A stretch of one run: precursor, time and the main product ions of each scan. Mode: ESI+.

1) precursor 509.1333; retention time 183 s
<peak mz="129.0611" i="65"/> <peak mz="147.0428" i="77"/> <peak mz="175.0408" i="125"/> <peak mz="177.0575" i="87"/> <peak mz="207.0639" i="379"/> <peak mz="208.0676" i="148"/> <peak mz="251.0177" i="77"/> <peak mz="395.0707" i="99"/> <peak mz="436.1004" i="104"/> <peak mz="509.1320" i="999"/>

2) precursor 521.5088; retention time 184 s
<peak mz="175.0385" i="422"/> <peak mz="207.0655" i="999"/> <peak mz="247.9325" i="403"/> <peak mz="269.1140" i="194"/> <peak mz="276.1210" i="278"/> <peak mz="321.9285" i="353"/> <peak mz="498.7029" i="224"/> <peak mz="507.5021" i="631"/> <peak mz="508.0006" i="199"/> <peak mz="519.3262" i="229"/>

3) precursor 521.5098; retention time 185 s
<peak mz="175.0398" i="414"/> <peak mz="207.0647" i="999"/> <peak mz="208.0674" i="111"/> <peak mz="209.0721" i="84"/> <peak mz="259.2202" i="71"/> <peak mz="300.8366" i="71"/> <peak mz="369.1166" i="130"/> <peak mz="498.4969" i="75"/> <peak mz="498.9861" i="169"/> <peak mz="507.5049" i="393"/>

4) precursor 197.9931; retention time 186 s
<peak mz="125.0042" i="162"/> <peak mz="158.0037" i="273"/> <peak mz="173.0833" i="143"/> <peak mz="174.8806" i="176"/> <peak mz="174.9759" i="999"/> <peak mz="175.0169" i="204"/> <peak mz="177.0174" i="125"/> <peak mz="187.9906" i="120"/> <peak mz="192.0156" i="120"/> <peak mz="197.9954" i="162"/>

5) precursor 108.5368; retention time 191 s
<peak mz="87.0056" i="424"/> <peak mz="89.0239" i="197"/> <peak mz="95.0312" i="469"/> <peak mz="96.0086" i="999"/> <peak mz="97.0074" i="681"/>

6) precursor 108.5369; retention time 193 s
<peak mz="78.0005" i="508"/> <peak mz="86.0081" i="557"/> <peak mz="87.0055" i="999"/> <peak mz="96.0109" i="917"/> <peak mz="105.0108" i="377"/>

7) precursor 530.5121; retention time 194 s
<peak mz="145.0266" i="127"/> <peak mz="147.0468" i="81"/> <peak mz="175.0386" i="194"/> <peak mz="179.1006" i="79"/> <peak mz="207.0659" i="999"/> <peak mz="208.0460" i="91"/> <peak mz="339.0902" i="101"/> <peak mz="455.8558" i="89"/> <peak mz="460.9262" i="103"/> <peak mz="527.3073" i="91"/>

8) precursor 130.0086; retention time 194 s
<peak mz="78.9983" i="226"/> <peak mz="85.9845" i="279"/> <peak mz="88.9538" i="215"/> <peak mz="88.9823" i="279"/> <peak mz="97.0048" i="172"/> <peak mz="106.9921" i="387"/> <peak mz="120.0205" i="236"/> <peak mz="130.0078" i="999"/>

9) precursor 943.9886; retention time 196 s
<peak mz="177.0575" i="189"/> <peak mz="289.1138" i="112"/> <peak mz="315.0863" i="124"/> <peak mz="333.0688" i="112"/> <peak mz="545.9559" i="148"/> <peak mz="550.2092" i="108"/> <peak mz="623.9280" i="116"/> <peak mz="745.4556" i="132"/> <peak mz="794.0905" i="144"/> <peak mz="943.9919" i="999"/>

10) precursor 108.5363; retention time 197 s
<peak mz="77.9986" i="145"/> <peak mz="79.0003" i="64"/> <peak mz="82.0004" i="46"/> <peak mz="87.0050" i="999"/> <peak mz="87.0714" i="24"/> <peak mz="94.0118" i="52"/> <peak mz="96.0100" i="491"/> <peak mz="105.0148" i="149"/>

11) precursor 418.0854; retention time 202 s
<peak mz="105.0380" i="221"/> <peak mz="259.0325" i="291"/> <peak mz="332.0557" i="452"/> <peak mz="346.0684" i="341"/> <peak mz="347.0789" i="999"/> <peak mz="367.0648" i="622"/> <peak mz="378.0681" i="236"/> <peak mz="387.0817" i="863"/> <peak mz="396.0878" i="391"/> <peak mz="418.0815" i="879"/>

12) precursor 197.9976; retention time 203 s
<peak mz="153.1249" i="132"/> <peak mz="156.9678" i="207"/> <peak mz="157.9999" i="348"/> <peak mz="174.9733" i="999"/> <peak mz="175.9727" i="172"/> <peak mz="176.0145" i="418"/> <peak mz="177.0185" i="172"/> <peak mz="185.0503" i="220"/> <peak mz="192.9929" i="145"/> <peak mz="197.9996" i="735"/>

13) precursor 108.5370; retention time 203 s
<peak mz="86.9892" i="666"/> <peak mz="87.0029" i="999"/> <peak mz="90.9004" i="333"/> <peak mz="96.0083" i="619"/> <peak mz="99.0123" i="460"/> <peak mz="104.0152" i="444"/>

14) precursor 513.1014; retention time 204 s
<peak mz="145.0320" i="150"/> <peak mz="177.0576" i="640"/> <peak mz="201.0080" i="115"/> <peak mz="205.0939" i="122"/> <peak mz="219.1345" i="181"/> <peak mz="337.0514" i="310"/> <peak mz="426.3366" i="111"/> <peak mz="445.1252" i="111"/> <peak mz="453.4287" i="118"/> <peak mz="513.1064" i="999"/>

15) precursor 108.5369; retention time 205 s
<peak mz="86.0069" i="673"/> <peak mz="87.0021" i="999"/> <peak mz="99.9453" i="632"/> <peak mz="100.0511" i="326"/>

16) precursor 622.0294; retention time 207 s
<peak mz="245.9341" i="58"/> <peak mz="281.1749" i="123"/> <peak mz="393.9708" i="103"/> <peak mz="413.9754" i="67"/> <peak mz="450.2972" i="65"/> <peak mz="475.9933" i="63"/> <peak mz="539.2488" i="60"/> <peak mz="540.0157" i="90"/> <peak mz="541.0786" i="65"/> <peak mz="622.0274" i="999"/>

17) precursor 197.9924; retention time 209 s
<peak mz="107.0007" i="123"/> <peak mz="116.1462" i="108"/> <peak mz="138.9670" i="123"/> <peak mz="158.0060" i="316"/> <peak mz="170.0312" i="111"/> <peak mz="174.9728" i="999"/> <peak mz="176.0084" i="149"/> <peak mz="176.9781" i="152"/> <peak mz="192.9822" i="200"/> <peak mz="194.1050" i="108"/>

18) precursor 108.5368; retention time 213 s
<peak mz="86.0808" i="111"/> <peak mz="87.0036" i="268"/> <peak mz="96.0099" i="244"/> <peak mz="97.5138" i="96"/> <peak mz="98.5114" i="999"/>

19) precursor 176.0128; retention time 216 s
<peak mz="97.0050" i="333"/> <peak mz="115.0346" i="384"/> <peak mz="125.0025" i="231"/> <peak mz="131.0097" i="448"/> <peak mz="138.9435" i="359"/> <peak mz="149.0654" i="461"/> <peak mz="158.0060" i="999"/> <peak mz="167.0311" i="359"/> <peak mz="169.9999" i="205"/> <peak mz="176.0135" i="627"/>

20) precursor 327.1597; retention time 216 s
<peak mz="217.0442" i="174"/> <peak mz="239.0687" i="183"/> <peak mz="241.0486" i="192"/> <peak mz="253.0882" i="186"/> <peak mz="256.0715" i="121"/> <peak mz="259.0930" i="130"/> <peak mz="271.0959" i="165"/> <peak mz="315.0838" i="103"/> <peak mz="316.1592" i="136"/> <peak mz="327.1624" i="999"/>

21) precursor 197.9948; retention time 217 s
<peak mz="106.9926" i="122"/> <peak mz="158.9493" i="101"/> <peak mz="174.9724" i="999"/> <peak mz="175.9686" i="119"/> <peak mz="175.9868" i="163"/> <peak mz="176.0141" i="339"/> <peak mz="176.9829" i="141"/> <peak mz="185.0452" i="157"/> <peak mz="192.9825" i="201"/> <peak mz="197.9971" i="327"/>

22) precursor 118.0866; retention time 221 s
<peak mz="97.0070" i="89"/> <peak mz="118.0858" i="999"/>

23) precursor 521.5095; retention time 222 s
<peak mz="376.8564" i="156"/> <peak mz="378.1235" i="166"/> <peak mz="395.4559" i="161"/> <peak mz="395.8836" i="187"/> <peak mz="408.0835" i="156"/> <peak mz="474.4562" i="182"/> <peak mz="498.4946" i="999"/> <peak mz="498.6853" i="187"/> <peak mz="507.5037" i="459"/> <peak mz="519.1907" i="177"/>

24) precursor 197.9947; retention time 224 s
<peak mz="125.0022" i="115"/> <peak mz="153.1302" i="164"/> <peak mz="158.0036" i="265"/> <peak mz="174.9725" i="999"/> <peak mz="175.9853" i="146"/> <peak mz="176.0135" i="195"/> <peak mz="176.9825" i="296"/> <peak mz="192.9790" i="137"/> <peak mz="194.0555" i="217"/> <peak mz="197.9957" i="376"/>

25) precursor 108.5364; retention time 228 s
<peak mz="86.9976" i="531"/> <peak mz="95.9673" i="723"/> <peak mz="96.0115" i="999"/> <peak mz="97.0271" i="489"/> <peak mz="105.0174" i="468"/>

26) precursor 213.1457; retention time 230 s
<peak mz="84.9609" i="131"/> <peak mz="125.9863" i="428"/> <peak mz="133.9719" i="119"/> <peak mz="142.9864" i="131"/> <peak mz="143.9895" i="166"/> <peak mz="162.0005" i="155"/> <peak mz="172.9639" i="416"/> <peak mz="174.9613" i="115"/> <peak mz="189.9997" i="174"/> <peak mz="213.1474" i="999"/>

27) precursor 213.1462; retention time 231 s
<peak mz="84.9599" i="96"/> <peak mz="125.9887" i="71"/> <peak mz="131.9315" i="108"/> <peak mz="143.9959" i="114"/> <peak mz="158.9264" i="52"/> <peak mz="162.0053" i="60"/> <peak mz="176.9673" i="48"/> <peak mz="180.0167" i="52"/> <peak mz="183.8900" i="64"/> <peak mz="213.1446" i="999"/>

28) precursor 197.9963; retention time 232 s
<peak mz="79.0147" i="97"/> <peak mz="105.0375" i="126"/> <peak mz="124.9929" i="126"/> <peak mz="125.0574" i="146"/> <peak mz="155.0759" i="130"/> <peak mz="157.9993" i="123"/> <peak mz="167.0355" i="110"/> <peak mz="174.9722" i="999"/> <peak mz="176.0102" i="97"/> <peak mz="192.9857" i="110"/>

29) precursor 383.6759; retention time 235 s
<peak mz="123.9138" i="33"/> <peak mz="143.0457" i="27"/> <peak mz="230.9295" i="31"/> <peak mz="240.1228" i="36"/> <peak mz="368.6715" i="88"/> <peak mz="369.6796" i="58"/> <peak mz="374.6712" i="122"/> <peak mz="375.1785" i="38"/> <peak mz="381.0911" i="31"/> <peak mz="383.6762" i="999"/>

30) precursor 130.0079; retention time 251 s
<peak mz="78.9993" i="265"/> <peak mz="88.9515" i="113"/> <peak mz="97.0086" i="418"/> <peak mz="102.0157" i="220"/> <peak mz="106.9976" i="181"/> <peak mz="113.9617" i="124"/> <peak mz="115.0356" i="265"/> <peak mz="116.9832" i="113"/> <peak mz="125.0051" i="175"/> <peak mz="130.0070" i="999"/>

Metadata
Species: Citrus sinensis
Acquired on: maXis 4G
Preparation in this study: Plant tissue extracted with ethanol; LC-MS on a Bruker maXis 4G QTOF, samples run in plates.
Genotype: rootstock: Swingle
Material: Leaf
Strain: Hamlin
Health: Sick
Hlb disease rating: 3
Study: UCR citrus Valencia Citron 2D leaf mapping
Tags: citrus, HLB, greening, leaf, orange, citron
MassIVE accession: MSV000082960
